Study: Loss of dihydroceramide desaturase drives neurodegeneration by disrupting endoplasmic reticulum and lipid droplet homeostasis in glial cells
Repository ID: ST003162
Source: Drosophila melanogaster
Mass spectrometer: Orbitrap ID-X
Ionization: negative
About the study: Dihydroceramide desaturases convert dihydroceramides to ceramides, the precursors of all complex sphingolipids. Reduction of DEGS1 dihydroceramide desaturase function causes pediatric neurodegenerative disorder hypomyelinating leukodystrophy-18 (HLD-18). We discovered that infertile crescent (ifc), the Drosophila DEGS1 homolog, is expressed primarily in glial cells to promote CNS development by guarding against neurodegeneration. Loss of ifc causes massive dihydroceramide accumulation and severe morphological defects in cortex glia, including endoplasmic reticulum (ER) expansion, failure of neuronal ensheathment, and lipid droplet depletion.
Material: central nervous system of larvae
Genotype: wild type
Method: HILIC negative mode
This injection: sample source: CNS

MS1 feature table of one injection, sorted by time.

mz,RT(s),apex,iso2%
142.041,378,6.6e3,-
75.914,378,6.5e3,-
96.009,378,6.1e3,-
143.035,378,6.0e3,-
282.252,378,5.9e3,-
139.051,378,5.8e3,-
75.009,378,5.7e3,-
74.991,378,5.6e3,-
181.052,378,5.3e3,-
108.020,378,5.1e3,-
169.098,378,5.1e3,-
212.835,378,5.0e3,-
158.036,378,5.0e3,-
154.947,378,4.8e3,-
199.170,378,4.6e3,-
107.934,378,4.6e3,-
100.040,378,4.5e3,-
158.082,378,4.2e3,-
187.097,378,4.2e3,-
155.046,378,4.2e3,-
110.036,378,4.1e3,-
86.025,378,3.9e3,-
143.071,378,3.8e3,-
154.942,378,3.7e3,-
269.212,378,3.7e3,-
325.185,378,3.7e3,-
76.969,378,3.6e3,-
153.030,378,3.5e3,-
87.045,378,3.5e3,-
160.051,378,3.4e3,-
156.056,378,3.4e3,-
160.015,378,3.3e3,-
164.046,378,3.2e3,-
98.967,378,3.2e3,-
73.029,378,3.2e3,-
144.066,378,3.2e3,-
146.036,378,3.2e3,-
77.014,378,3.2e3,-
143.108,378,3.1e3,-
108.045,378,3.1e3,-
167.036,378,3.0e3,-
135.020,378,2.7e3,-
154.051,378,2.6e3,-
465.136,378,2.5e3,-
135.945,378,2.5e3,-
119.035,378,2.5e3,-
203.834,378,2.4e3,-
69.009,378,2.4e3,-
82.041,378,2.3e3,-
169.087,378,2.2e3,-
152.995,378,2.1e3,-
210.052,378,2.0e3,-
87.003,378,1.8e3,-
196.063,378,1.8e3,-
147.027,379,1.7e4,-
343.020,379,1.3e4,-
102.055,379,1.1e4,-
96.977,379,1.0e4,-
685.137,379,9.5e3,-
157.123,379,8.2e3,-
101.024,379,8.1e3,-
75.915,379,8.0e3,-
103.040,379,7.6e3,-
142.051,379,7.6e3,-
109.041,379,7.0e3,-
130.931,379,6.7e3,-
91.040,379,6.0e3,-
241.217,379,5.3e3,-
719.201,379,5.2e3,-
144.975,379,5.1e3,-
162.031,379,5.1e3,-
164.072,379,5.1e3,-
746.221,379,4.8e3,-
132.057,379,4.8e3,-
535.106,379,4.6e3,-
161.045,379,4.6e3,-
297.244,379,4.4e3,-
439.086,379,4.4e3,-
170.036,379,4.2e3,-
144.020,379,3.9e3,-
157.040,379,3.8e3,-
103.015,379,3.4e3,-
239.140,379,3.4e3,-
171.103,379,3.4e3,-
122.025,379,3.3e3,-
441.136,379,3.3e3,-
124.040,379,3.2e3,-
95.024,379,3.1e3,-
127.897,379,3.1e3,-
171.139,379,3.1e3,-
167.058,379,3.0e3,-
168.020,379,2.8e3,-
84.009,379,2.8e3,-
182.047,379,2.8e3,-
194.868,379,2.8e3,-
134.036,379,2.7e3,-
127.040,379,2.6e3,-
202.079,379,2.5e3,-
146.025,379,2.5e3,-
117.046,379,2.5e3,-
179.054,379,2.4e3,-
157.087,379,2.3e3,-
196.867,379,2.3e3,-
115.040,379,2.3e3,-
185.118,379,2.3e3,-
137.024,379,2.3e3,-
113.024,379,2.2e3,-
388.110,379,2.2e3,-
164.035,379,2.2e3,-
115.076,379,2.1e3,-
150.031,379,2.1e3,-
129.092,379,2.1e3,-
271.228,379,2.1e3,-
169.911,379,2.1e3,-
96.985,379,2.1e3,-
336.327,379,2.0e3,-
140.025,379,2.0e3,-
126.031,379,1.9e3,-
126.019,379,1.9e3,-
171.003,381,9.7e3,-
172.063,381,4.4e3,-
111.056,381,3.6e3,-
214.833,381,3.2e3,-
150.056,381,2.9e3,-
245.093,381,2.6e3,-
185.082,381,2.2e3,-
107.050,381,2.2e3,-
99.045,381,2.2e3,-
133.052,381,2.1e3,-
172.051,381,2.1e3,-
155.036,381,2.1e3,-
118.030,381,2.0e3,-
135.056,381,1.8e3,-
181.072,381,1.8e3,-
446.152,383,2.4e4,-
487.131,383,8.2e3,-
182.058,383,5.7e3,-
497.132,383,4.3e3,-
136.040,383,3.4e3,-
524.176,383,3.2e3,-
162.067,383,2.9e3,-
77.014,383,2.8e3,-
327.309,383,2.5e3,-
74.024,385,2.2e4,-
244.059,385,2.1e4,-
129.018,385,2.1e4,-
145.012,385,1.2e4,-
251.004,385,9.4e3,-
116.928,385,8.2e3,-
92.021,385,7.6e3,-
100.986,385,7.3e3,-
319.044,385,5.0e3,-
118.041,385,4.5e3,-
75.009,385,4.4e3,-
123.056,385,3.1e3,-
151.051,385,2.5e3,-
295.067,385,2.4e3,-
96.969,386,2.3e4,-
103.040,386,1.8e4,-
85.029,386,1.1e4,-
260.059,386,6.9e3,-
302.057,386,6.8e3,-
300.049,386,6.2e3,-
323.029,386,6.1e3,-
328.981,386,6.0e3,-
337.023,386,3.2e3,-
250.007,386,3.0e3,-
115.040,386,2.8e3,-
168.050,386,2.8e3,-
321.130,386,2.4e3,-
78.959,388,1.5e4,-
317.028,388,1.1e4,-
338.989,388,7.1e3,-
174.957,388,6.0e3,-
137.035,388,4.0e3,-
107.934,388,3.4e3,-
94.030,388,2.5e3,-
147.042,388,2.3e3,-
154.025,388,2.1e3,-
182.059,390,7.4e3,-
160.025,390,3.2e3,-
124.040,390,3.1e3,-
120.057,390,2.7e3,-
112.004,390,2.6e3,-
246.968,390,2.0e3,-
88.040,392,1.1e4,-
168.988,392,1.1e4,-
121.029,392,6.8e3,-
107.025,392,6.6e3,-
88.004,392,5.5e3,-
96.009,392,4.4e3,-
144.975,392,4.3e3,-
91.040,392,3.9e3,-
112.040,392,3.6e3,-
142.041,392,3.3e3,-
169.098,392,3.0e3,-
131.046,392,2.5e3,-
73.029,392,2.2e3,-
134.047,394,1.1e4,-
236.031,394,9.7e3,-
157.123,394,5.2e3,-
130.931,394,4.8e3,-
125.036,394,4.4e3,-
137.036,394,4.3e3,-
133.014,394,4.0e3,-
144.057,394,3.9e3,-
146.046,394,3.8e3,-
162.031,394,3.2e3,-
107.934,394,3.0e3,-
154.026,394,2.9e3,-
115.051,394,2.9e3,-
85.004,394,2.7e3,-
156.041,394,2.7e3,-
140.012,394,2.6e3,-
96.960,394,2.3e3,-
103.015,394,2.3e3,-
235.954,394,2.2e3,-
122.036,394,2.2e3,-
150.056,394,2.1e3,-
168.050,394,2.1e3,-
116.928,396,1.2e4,-
148.040,396,9.1e3,-
116.025,396,6.6e3,-
111.020,396,5.5e3,-
116.934,396,4.6e3,-
109.041,396,4.3e3,-
211.001,396,3.1e3,-
87.045,396,2.8e3,-
99.926,396,2.2e3,-
312.026,397,8.7e3,-
174.947,397,8.3e3,-
194.906,397,8.3e3,-
122.907,397,7.4e3,-
274.105,397,7.0e3,-
156.946,397,5.9e3,-
266.968,397,4.0e3,-
170.997,397,3.8e3,-
140.917,397,3.6e3,-
234.914,397,2.3e3,-
334.880,399,1.2e4,-
96.960,399,7.9e3,-
280.036,399,3.3e3,-
180.952,399,2.5e3,-
510.859,401,4.2e3,-
198.918,401,3.1e3,-
136.962,401,2.3e3,-
292.919,403,2.5e4,-
512.826,403,1.2e4,-
118.951,403,5.7e3,-
158.923,403,5.5e3,-
80.963,403,5.3e3,-
414.847,403,4.6e3,-
314.906,403,4.0e3,-
586.857,403,3.9e3,-
96.966,403,3.8e3,-
706.815,403,2.7e3,-
96.945,403,2.4e3,-
96.993,403,2.4e3,-
136.051,403,1.8e3,-
176.934,405,2.3e4,-
610.802,405,1.7e4,-
488.880,405,7.9e3,-
196.951,405,6.1e3,-
298.070,405,5.5e3,-
300.050,405,5.0e3,-
196.892,405,4.5e3,-
294.928,405,4.1e3,-
308.058,405,3.4e3,-
326.989,405,3.0e3,-
644.911,405,2.8e3,-
194.938,405,2.3e3,-
132.946,405,1.8e3,-
133.012,407,1.6e4,-
96.962,407,4.4e3,-
197.895,407,3.9e3,-
742.889,407,2.6e3,-
487.103,407,1.9e3,-
194.901,407,1.8e3,-
414.848,409,3.6e3,-
706.818,409,1.9e3,-
347.040,411,1.2e4,-
302.534,411,9.7e3,-
115.002,411,7.4e3,-
608.839,411,4.8e3,-
445.018,411,4.3e3,-
67.342,411,4.1e3,-
100.985,411,3.8e3,-
67.342,411,2.6e3,-
110.025,411,2.6e3,-
439.088,411,2.2e3,-
112.004,411,1.9e3,-
230.991,413,1.5e4,-
157.052,413,5.2e3,-
510.862,413,4.6e3,-
157.123,413,3.6e3,-
133.008,413,3.2e3,-
704.055,413,3.0e3,-
112.040,413,2.5e3,-
133.003,413,2.4e3,-
133.024,413,2.3e3,-
275.022,414,2.5e4,-
89.024,414,1.9e4,-
135.018,414,1.7e4,-
412.884,414,5.7e3,-
274.026,414,5.6e3,-
173.495,414,5.5e3,-
71.014,414,5.3e3,-
111.020,414,4.1e3,-
101.024,414,4.0e3,-
96.977,414,3.6e3,-
138.031,414,3.1e3,-
72.993,414,2.6e3,-
133.052,414,2.2e3,-
127.897,414,2.2e3,-
144.056,414,2.0e3,-
116.007,416,4.1e3,-
279.234,416,2.0e3,-
91.030,418,2.0e4,-
99.019,418,7.0e3,-
179.056,418,5.4e3,-
333.060,418,5.2e3,-
76.970,418,4.4e3,-
94.013,418,3.2e3,-
135.945,418,3.1e3,-
87.045,418,2.4e3,-
632.785,418,2.0e3,-
140.010,420,1.3e4,-
174.957,420,7.0e3,-
152.986,420,5.0e3,-
88.004,420,3.1e3,-
129.019,420,2.7e3,-
129.056,420,2.7e3,-
108.020,420,2.6e3,-
94.030,420,1.9e3,-
74.025,422,1.8e4,-
255.229,422,9.4e3,-
96.009,422,4.0e3,-
629.899,422,2.4e3,-
160.025,422,2.4e3,-
120.057,422,2.2e3,-
115.040,422,2.1e3,-
237.989,424,1.0e4,-
135.045,424,5.0e3,-
503.164,424,3.4e3,-
118.041,424,3.2e3,-
322.045,424,3.0e3,-
531.922,424,3.0e3,-
107.934,424,2.9e3,-
111.056,424,2.5e3,-
651.881,424,2.5e3,-
123.056,424,2.4e3,-
81.046,424,2.4e3,-
115.051,424,2.2e3,-
136.962,424,1.9e3,-
174.947,426,4.8e3,-
144.975,426,2.6e3,-
125.036,426,2.5e3,-
127.051,426,2.4e3,-
105.046,426,2.2e3,-
174.041,426,2.2e3,-
455.925,426,1.8e3,-
93.001,428,1.9e4,-
85.029,428,2.8e3,-
90.971,428,2.4e3,-
172.958,428,2.3e3,-
197.895,428,2.3e3,-
103.015,428,2.2e3,-
259.017,430,8.2e3,-
157.052,430,8.0e3,-
147.030,430,5.2e3,-
91.040,430,3.4e3,-
171.067,430,3.2e3,-
129.019,430,3.0e3,-
171.103,430,2.9e3,-
141.030,430,2.3e3,-
127.897,430,2.2e3,-
86.025,430,2.2e3,-
107.050,430,2.1e3,-
259.971,430,1.9e3,-
524.000,432,1.6e4,-
134.047,432,1.4e4,19
114.936,432,7.8e3,-
346.056,432,7.0e3,-
91.029,432,5.8e3,-
125.900,432,4.7e3,-
96.977,432,4.0e3,-
621.978,432,3.9e3,-
106.041,432,3.7e3,-
130.931,432,3.1e3,-
120.056,432,3.1e3,-
137.035,432,2.8e3,-
448.005,432,2.8e3,-
144.020,432,2.7e3,-
143.035,432,2.4e3,-
290.968,432,2.2e3,-
454.978,432,2.1e3,-
156.056,432,1.9e3,-
132.929,432,1.9e3,-
519.054,432,1.9e3,-
132.056,432,1.9e3,-
